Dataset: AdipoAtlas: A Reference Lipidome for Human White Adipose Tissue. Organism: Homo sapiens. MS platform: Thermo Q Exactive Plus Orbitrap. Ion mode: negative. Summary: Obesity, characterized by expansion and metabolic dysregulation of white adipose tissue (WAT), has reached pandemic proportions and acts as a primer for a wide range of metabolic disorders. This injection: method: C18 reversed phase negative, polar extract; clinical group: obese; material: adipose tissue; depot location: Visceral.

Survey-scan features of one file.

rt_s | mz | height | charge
379 | 592.292 | 1.3e5 | 1
379 | 1036.666 | 1.2e5 | -
379 | 666.276 | 9.2e4 | 1
379 | 557.320 | 8.9e4 | -
379 | 1104.653 | 5.5e4 | -
379 | 172.958 | 4.9e4 | -
379 | 625.308 | 4.2e4 | -
380 | 374.291 | 1.0e6 | 1
380 | 676.305 | 6.1e5 | 1
380 | 478.293 | 4.1e5 | 1
380 | 738.276 | 1.5e5 | -
380 | 532.298 | 9.4e4 | -
380 | 806.263 | 9.3e4 | -
380 | 624.291 | 8.8e4 | -
380 | 531.305 | 8.4e4 | -
380 | 671.292 | 7.5e4 | -
380 | 1171.637 | 5.7e4 | 1
380 | 660.279 | 5.1e4 | -
380 | 513.309 | 4.3e4 | -
380 | 139.897 | 4.1e4 | -
380 | 364.262 | 1.0e5 | 1
381 | 874.251 | 4.3e4 | -
382 | 687.411 | 1.7e5 | 1
382 | 256.955 | 1.5e5 | -
382 | 812.280 | 7.8e4 | -
382 | 521.269 | 5.5e4 | -
382 | 391.225 | 1.0e6 | 1
383 | 206.972 | 8.5e5 | -
384 | 588.252 | 7.1e4 | -
385 | 520.265 | 2.3e5 | -
385 | 459.213 | 8.5e4 | 1
387 | 288.936 | 6.5e4 | -
388 | 206.972 | 8.1e5 | -
392 | 443.223 | 4.5e4 | 1
393 | 641.377 | 4.3e5 | -
393 | 575.396 | 2.2e5 | 1
393 | 321.210 | 1.9e5 | 1
393 | 777.352 | 7.3e4 | -
393 | 513.368 | 6.6e4 | -
393 | 631.349 | 5.2e4 | -
394 | 206.972 | 8.0e5 | -
394 | 703.348 | 5.3e4 | 1
394 | 506.324 | 4.8e4 | -
395 | 634.334 | 3.9e5 | 1
395 | 572.384 | 2.7e5 | -
395 | 709.365 | 1.8e5 | 1
395 | 702.321 | 1.5e5 | 1
395 | 642.381 | 1.4e5 | -
395 | 563.361 | 7.8e4 | 1
395 | 372.275 | 7.3e4 | -
395 | 771.335 | 4.3e4 | -
396 | 696.304 | 5.0e4 | 1
398 | 206.973 | 7.4e5 | -
398 | 418.244 | 1.4e5 | -
398 | 556.317 | 7.7e4 | -
398 | 770.308 | 5.9e4 | -
398 | 486.341 | 1.5e5 | -
398 | 624.305 | 4.8e4 | -
398 | 484.331 | 4.1e4 | -
400 | 417.241 | 5.9e5 | -
400 | 485.338 | 5.8e5 | -
400 | 553.325 | 7.1e4 | 1
402 | 546.281 | 2.2e5 | 1
402 | 524.299 | 1.3e5 | 1
402 | 614.268 | 9.3e4 | 1
402 | 682.256 | 4.3e4 | 1
403 | 134.865 | 8.4e5 | -
404 | 386.291 | 4.1e5 | 1
405 | 376.262 | 9.7e4 | 1
405 | 443.223 | 7.6e4 | -
405 | 257.212 | 4.7e4 | -
407 | 472.176 | 5.6e4 | 1
407 | 288.936 | 8.3e4 | -
408 | 462.148 | 6.6e4 | -
409 | 116.928 | 5.2e5 | -
411 | 197.963 | 4.5e4 | -
412 | 294.953 | 1.7e5 | -
412 | 650.868 | 5.2e4 | -
413 | 576.864 | 8.5e4 | -
413 | 217.865 | 6.0e4 | -
414 | 644.851 | 5.2e4 | -
415 | 228.963 | 5.5e4 | -
415 | 148.950 | 5.4e4 | -
415 | 356.924 | 4.1e4 | -
415 | 119.947 | 7.3e4 | -
415 | 326.903 | 5.5e4 | -
415 | 424.912 | 5.3e4 | -
416 | 125.873 | 4.1e4 | -
416 | 215.868 | 8.0e4 | -
417 | 271.228 | 1.0e5 | -
417 | 332.922 | 4.9e4 | -
418 | 288.936 | 9.7e4 | -
418 | 504.864 | 5.7e4 | -
418 | 504.310 | 1.0e5 | -
418 | 550.315 | 8.2e4 | 1
418 | 169.833 | 5.0e4 | -
419 | 167.837 | 5.6e4 | -
420 | 302.220 | 1.8e5 | 1
421 | 430.145 | 4.3e4 | -
422 | 394.891 | 9.0e4 | -
